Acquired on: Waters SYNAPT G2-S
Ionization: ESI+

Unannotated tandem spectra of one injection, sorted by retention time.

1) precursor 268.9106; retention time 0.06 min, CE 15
strong (>30%): 212.209 263.884 192.875 192.868 247.877 198.929 241.061 210.884 112.925 150.915 212.868 167.943 230.902 155.084 163.826 168.929 174.058 158.144

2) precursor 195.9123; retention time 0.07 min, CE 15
strong (>30%): 138.959 136.182 118.920 152.829 138.966 161.193 149.191 106.973
medium (5-30%): 120.952 159.956 106.954

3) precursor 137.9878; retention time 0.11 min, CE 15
strong (>30%): 128.479 101.769

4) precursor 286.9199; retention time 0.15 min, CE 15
strong (>30%): 209.873
medium (5-30%): 227.886 245.895 211.869 250.898 113.002 132.905 172.865 226.930 228.891 180.096 210.882 228.180 194.912 198.930
weak (<5%): 166.917 210.871 229.874

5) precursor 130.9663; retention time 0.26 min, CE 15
strong (>30%): 126.848 106.901 123.872

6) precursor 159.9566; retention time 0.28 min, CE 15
strong (>30%): 135.044

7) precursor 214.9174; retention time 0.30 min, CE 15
strong (>30%): 157.823 182.918 168.911 213.218 156.895 157.941 176.898 200.991 204.150 205.775 152.150 195.200 150.915 186.839 212.952
medium (5-30%): 133.915 151.901 145.122

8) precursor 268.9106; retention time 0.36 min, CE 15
strong (>30%): 210.880 112.899 192.873 213.094 164.927 178.895 150.890 188.111 114.000 148.926 231.836 230.892 189.163 155.858 182.936 133.097 209.940
medium (5-30%): 103.986

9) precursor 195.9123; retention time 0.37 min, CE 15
strong (>30%): 120.953 101.074 118.921 139.963 119.141 121.017 172.864

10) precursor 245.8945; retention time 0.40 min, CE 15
strong (>30%): 132.903 149.905 167.916 190.936 174.900
medium (5-30%): 180.917 158.890 198.931 209.103 207.940 132.991 173.115 136.935 212.952 199.100 168.924 188.863 167.921

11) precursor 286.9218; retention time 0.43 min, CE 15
strong (>30%): 209.874
medium (5-30%): 227.886 149.909 210.879 174.891 132.903 219.059 266.000 210.872 212.873 227.881 211.877 228.894 151.906 118.918 281.164 192.871 145.137

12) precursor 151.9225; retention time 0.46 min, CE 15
strong (>30%): 113.965

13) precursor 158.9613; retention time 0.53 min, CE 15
strong (>30%): 146.979 112.922 115.967 102.943 152.952 101.019 121.953 116.929

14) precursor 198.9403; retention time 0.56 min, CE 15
strong (>30%): 178.120 118.964 120.962 172.946 117.941 114.957 173.199 169.984 100.954 114.866 140.916 126.975 171.873 102.942 138.966
medium (5-30%): 100.977 164.988 112.924

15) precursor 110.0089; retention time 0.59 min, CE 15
strong (>30%): 103.440

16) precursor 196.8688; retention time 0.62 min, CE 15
strong (>30%): 186.814 106.851 130.058 100.865 118.920 161.010 153.908 165.136 103.057 148.976 118.091 140.843 119.043 100.029 157.977 171.899 162.066 114.888

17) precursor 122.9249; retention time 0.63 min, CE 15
strong (>30%): 112.997 120.208

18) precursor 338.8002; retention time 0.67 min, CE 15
strong (>30%): 138.054 167.087 204.158 196.874 110.073 114.066
medium (5-30%): 196.881 326.072 167.992 250.009 196.867 166.083 118.044 320.815 159.075 325.136 117.937 136.048

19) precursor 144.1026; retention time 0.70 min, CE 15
strong (>30%): 144.102
weak (<5%): 102.055

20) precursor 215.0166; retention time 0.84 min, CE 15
strong (>30%): 136.930 203.891 117.892 132.031 154.051 159.109 132.932 145.873
medium (5-30%): 118.924 136.075 172.880 196.802 115.057 155.934 169.039 204.134 136.955 161.068

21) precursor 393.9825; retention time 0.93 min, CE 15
strong (>30%): 193.094 131.951 173.961 273.167 101.978 201.958 220.999 269.000 132.954 112.041 160.061 111.960 155.950 206.827 141.017 293.921 136.931 202.928

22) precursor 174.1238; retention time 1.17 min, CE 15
strong (>30%): 174.128 174.121 145.084 115.052 105.882 109.050 118.920 128.049 130.068 144.068 136.929 161.882
medium (5-30%): 169.103 110.973 131.064 149.098 164.034 160.114

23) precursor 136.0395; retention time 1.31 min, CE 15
strong (>30%): 110.060 101.681 112.036

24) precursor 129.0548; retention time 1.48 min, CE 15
strong (>30%): 103.052

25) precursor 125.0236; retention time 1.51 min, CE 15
strong (>30%): 109.040

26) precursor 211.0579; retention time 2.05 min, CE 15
strong (>30%): 105.071 149.083 167.067 149.096 151.125 171.060 176.108 166.979 173.099 110.060 118.067 152.049 119.046 196.091 135.042 140.049 165.100 165.111

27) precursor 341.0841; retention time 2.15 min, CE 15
strong (>30%): 137.060
medium (5-30%): 203.000 105.069 138.062 184.993 241.030 301.048 148.068 187.080 204.005 165.092 218.116 102.090 160.073 135.079 154.065 107.086 143.074

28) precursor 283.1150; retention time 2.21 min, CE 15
strong (>30%): 265.100 229.071 269.113 168.083 201.969 147.995 197.072 168.073 206.086 211.123 182.084 153.050 137.055 115.054 125.026 283.117 142.080 155.070

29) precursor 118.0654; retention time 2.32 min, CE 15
strong (>30%): 118.065
medium (5-30%): 114.156 115.056 107.854
weak (<5%): 112.880 112.962 111.926 111.972 102.934 111.966 110.948 113.940

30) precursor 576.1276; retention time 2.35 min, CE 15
strong (>30%): 174.025 131.055 218.012 576.135 383.135 320.013 174.011
medium (5-30%): 299.123 339.075 357.160 397.072 286.214 245.126 216.982 308.906 565.214 496.147 300.024

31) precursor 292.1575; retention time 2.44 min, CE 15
strong (>30%): 176.039 174.024 147.013 107.050 189.057 172.080
medium (5-30%): 205.989 192.039 155.070 179.089 232.096 203.085 160.045 111.053 128.062 189.996 252.087 149.050

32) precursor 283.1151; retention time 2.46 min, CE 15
strong (>30%): 283.115
medium (5-30%): 265.898 176.107 219.273 129.070 221.105 240.111 174.025 227.883 134.096 171.088 160.043 215.930 236.156 107.939 168.143 155.074 213.101

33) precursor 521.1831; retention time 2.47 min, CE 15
strong (>30%): 345.152
medium (5-30%): 346.156 521.184 147.046
weak (<5%): 347.156 329.172 345.103 293.153

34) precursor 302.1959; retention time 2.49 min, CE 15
strong (>30%): 141.071 209.871 103.054 231.106 175.006 147.014 161.080 107.071 130.063 201.143 177.995 133.054 186.057 261.083 158.066 160.075 166.071 136.112

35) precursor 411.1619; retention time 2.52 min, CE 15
strong (>30%): 235.130
medium (5-30%): 236.132 411.162
weak (<5%): 370.164 146.062 183.090 237.143 237.076 199.025 130.065 294.240 202.089 244.030 192.991 279.039 105.071 239.122 169.019

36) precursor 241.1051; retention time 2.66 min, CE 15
strong (>30%): 106.063 116.051 194.034 183.091 166.065 231.174 173.087 201.107 169.038 184.088 189.040 152.145 173.838 224.068 123.065 219.030 180.206 219.898

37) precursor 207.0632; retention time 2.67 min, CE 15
strong (>30%): 135.045 126.947 151.038 141.118 149.907 154.010 164.960 194.082 161.108 195.788 167.916 131.015 179.118 149.021 166.122 105.069 131.051 124.933

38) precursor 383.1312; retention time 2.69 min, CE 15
strong (>30%): 209.116 207.102 383.132 211.094 208.043
medium (5-30%): 303.122 301.079 273.110 178.088 211.101 211.178 105.001 222.184 265.047 365.194 126.969 257.101 204.120

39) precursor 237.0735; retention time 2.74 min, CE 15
strong (>30%): 151.042 178.060 180.926 191.007 145.072 156.891 192.104 224.262 133.911 150.915 174.972 118.960 221.229 162.060 200.017 178.048 137.095 184.826

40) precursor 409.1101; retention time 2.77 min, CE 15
strong (>30%): 175.007 195.032 375.212 371.042 128.987 234.112 309.182 119.086 151.009 315.130 371.084 156.077 272.108 129.001 324.872 236.163 273.115 362.303

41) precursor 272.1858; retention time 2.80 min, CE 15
strong (>30%): 272.189 139.008 131.922 213.110 213.044 195.031 129.092 127.035 165.071 172.829 214.120 199.047 236.038 177.025
medium (5-30%): 112.991 234.769 176.082 269.958

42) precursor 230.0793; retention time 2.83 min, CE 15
strong (>30%): 147.984
medium (5-30%): 148.988 132.046 127.057 151.075 190.980 145.031 165.996 133.968 215.140 160.908 132.903 193.084
weak (<5%): 145.053 159.083 184.083 109.026 206.063

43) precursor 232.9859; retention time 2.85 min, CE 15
strong (>30%): 147.055 132.906 151.149 152.903 120.079 133.176 222.016 152.910 164.950 173.980 187.786 183.047 105.982 151.045 172.074 192.002 107.086 212.163

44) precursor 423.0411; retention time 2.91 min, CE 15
strong (>30%): 195.033 231.096 251.123 193.021 193.016 247.130 114.973 407.129 249.114 202.170 221.049 162.104
medium (5-30%): 214.049 239.059 196.043 337.158 212.036 248.181

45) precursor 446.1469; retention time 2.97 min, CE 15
strong (>30%): 430.329
medium (5-30%): 431.334
weak (<5%): 251.172 273.112 171.117 205.018 195.001 122.096 289.136 209.047 410.095 166.085 152.973 270.025 251.177 149.095 412.325 269.190

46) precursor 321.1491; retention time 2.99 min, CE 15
strong (>30%): 321.149
medium (5-30%): 133.983 120.973 170.121 148.000 258.163 123.036 178.005 201.992 156.030 169.079 258.158 156.979 226.758 147.045 195.975 117.953 220.125

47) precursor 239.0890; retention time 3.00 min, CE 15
strong (>30%): 132.901 160.008 189.089 185.007 239.087 152.062 166.049 103.055 193.051 147.045 183.054 192.135 145.989 179.031 187.007 197.108 150.046 102.047

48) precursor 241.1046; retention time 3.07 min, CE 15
strong (>30%): 152.013 128.062 185.131 223.049 131.085 135.089 140.034 196.077 115.053 145.102 129.071 158.092 185.928 180.007 173.972 148.922 161.952 165.070

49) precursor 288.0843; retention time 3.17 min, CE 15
strong (>30%): 230.882 229.102 211.871 209.874 214.077 227.059 189.237 232.063 187.086 230.104 160.987 220.989 271.108 156.997 215.968 132.051 186.043 182.941

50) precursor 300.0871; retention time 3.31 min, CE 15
strong (>30%): 173.026 168.082 206.047 202.053 192.067 158.068 201.025 188.041 192.043 134.994 241.044 129.071 234.000 238.045 157.078 162.985 165.992 154.964

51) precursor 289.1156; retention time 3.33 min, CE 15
strong (>30%): 165.070 201.101 118.068 248.953 205.084 247.101 135.015 138.946 281.142 109.854 105.945 109.074 179.008 212.213 164.917 229.018 230.886 255.263

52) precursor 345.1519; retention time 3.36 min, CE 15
strong (>30%): 251.966 185.080 231.913 105.069 240.103 258.036 265.162 198.088 220.835 128.871 304.116 203.122 255.150 131.083 167.922 210.876 276.050 332.065

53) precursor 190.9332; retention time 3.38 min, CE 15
strong (>30%): 145.066 121.012 110.977 177.062 150.048 107.047 134.985 131.051 108.052 125.016
medium (5-30%): 122.970 156.977 178.074 173.029 189.073 175.073 134.071

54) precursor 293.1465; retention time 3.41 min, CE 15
strong (>30%): 161.976 193.054 187.992
medium (5-30%): 179.986 133.982 191.986 163.990 133.979 107.965 145.981 162.984 136.989 188.999 206.003 156.012 163.996 293.143 164.994

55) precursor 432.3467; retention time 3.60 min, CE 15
strong (>30%): 432.347
weak (<5%): 361.076 279.165 120.014 220.277 345.859 288.724 130.072 204.171 214.122 384.274 379.890 190.929 211.060 370.313 189.052 364.176 255.076

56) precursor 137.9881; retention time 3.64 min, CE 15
strong (>30%): 137.049

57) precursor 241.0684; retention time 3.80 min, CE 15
strong (>30%): 204.145 159.116 235.002 135.902 229.052 177.055 153.014 142.999 122.096 152.063 141.103 160.174 204.083 142.018 161.018 161.012 121.949 157.192

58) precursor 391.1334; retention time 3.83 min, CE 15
strong (>30%): 391.134 311.016 149.026 118.974 329.034 208.993
medium (5-30%): 255.110 290.031 233.009 287.095 149.021 296.069 188.983 239.014 341.942 269.012 343.069 211.143

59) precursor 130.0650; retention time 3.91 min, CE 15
strong (>30%): 103.056

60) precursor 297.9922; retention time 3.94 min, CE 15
strong (>30%): 132.974 105.070
medium (5-30%): 215.026 270.055 258.052 165.014 166.021 171.079 118.920 200.984 161.118 183.075 227.116 227.121 148.972 218.760 197.109 122.998

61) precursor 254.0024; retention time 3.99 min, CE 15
strong (>30%): 198.929 167.083 183.093 176.901 211.109 152.979 195.909 149.993 194.933
medium (5-30%): 155.072 203.107 148.922 221.060 169.087 129.071 183.115 128.061 191.872

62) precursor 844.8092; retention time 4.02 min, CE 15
strong (>30%): 827.121 531.158 807.804 807.386 830.409 716.805 286.177 211.148 397.309 612.301 832.521 738.335 504.747 827.619 190.153 129.102 390.210 116.069

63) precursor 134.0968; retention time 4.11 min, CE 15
strong (>30%): 133.069

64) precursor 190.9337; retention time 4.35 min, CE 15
strong (>30%): 132.905 160.938 107.051 103.890 173.875 107.959 179.017 109.115 100.025 119.084 162.854 161.024 163.925 176.180 135.046 138.820 105.913 164.871

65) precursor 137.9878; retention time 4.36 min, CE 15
strong (>30%): 132.872 102.751

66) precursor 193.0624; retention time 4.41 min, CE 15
strong (>30%): 188.962 115.054 144.139 107.086 107.050 136.022 153.978 114.152 155.947 120.950 109.066 168.216 105.864 130.980 168.991 176.065 123.977 127.075

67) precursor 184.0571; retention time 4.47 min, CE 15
strong (>30%): 100.957 167.085 153.014 144.079 149.903 160.989 102.953 139.053

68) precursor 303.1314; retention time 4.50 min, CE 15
strong (>30%): 153.019
medium (5-30%): 209.875 164.904 119.084 112.011 177.053 134.037 147.116 179.034 201.099 246.075 159.886 138.092 198.935 123.071 129.072 134.096 153.149

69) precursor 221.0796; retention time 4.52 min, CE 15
strong (>30%): 165.072 151.029 110.079 122.148 157.066 193.076 101.947 153.912 131.915 186.133 181.968 151.074 120.954 163.051 200.127 204.079 163.007 144.073

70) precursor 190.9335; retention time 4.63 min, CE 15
strong (>30%): 137.972 107.051 121.064 150.918 133.067 151.055 132.912 150.913 129.073 135.043 162.056 161.947

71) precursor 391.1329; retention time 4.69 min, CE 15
strong (>30%): 105.071 177.995 118.972 318.865 373.126 219.036 295.859 116.993 149.028 109.097 209.967 118.062 148.993 213.908 313.231 284.186 353.044 190.856

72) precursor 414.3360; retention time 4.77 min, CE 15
strong (>30%): 414.335
medium (5-30%): 311.836 187.081 343.371
weak (<5%): 336.996 167.139 139.008 289.105 294.842 274.053 328.165 132.087 199.969 195.073 182.948 143.086 148.112 182.109

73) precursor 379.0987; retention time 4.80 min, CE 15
strong (>30%): 324.998 209.086 203.017 260.791 302.038 359.044 147.081 174.880 231.837 263.093 168.057 304.856 237.127 145.062 190.850 250.999 262.783 194.903

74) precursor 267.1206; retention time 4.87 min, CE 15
strong (>30%): 132.903 167.118 156.891 148.922 260.297 198.929 205.991 129.072 143.912 207.067 218.275 125.062 134.039 142.986 152.058 156.973 151.077 165.062
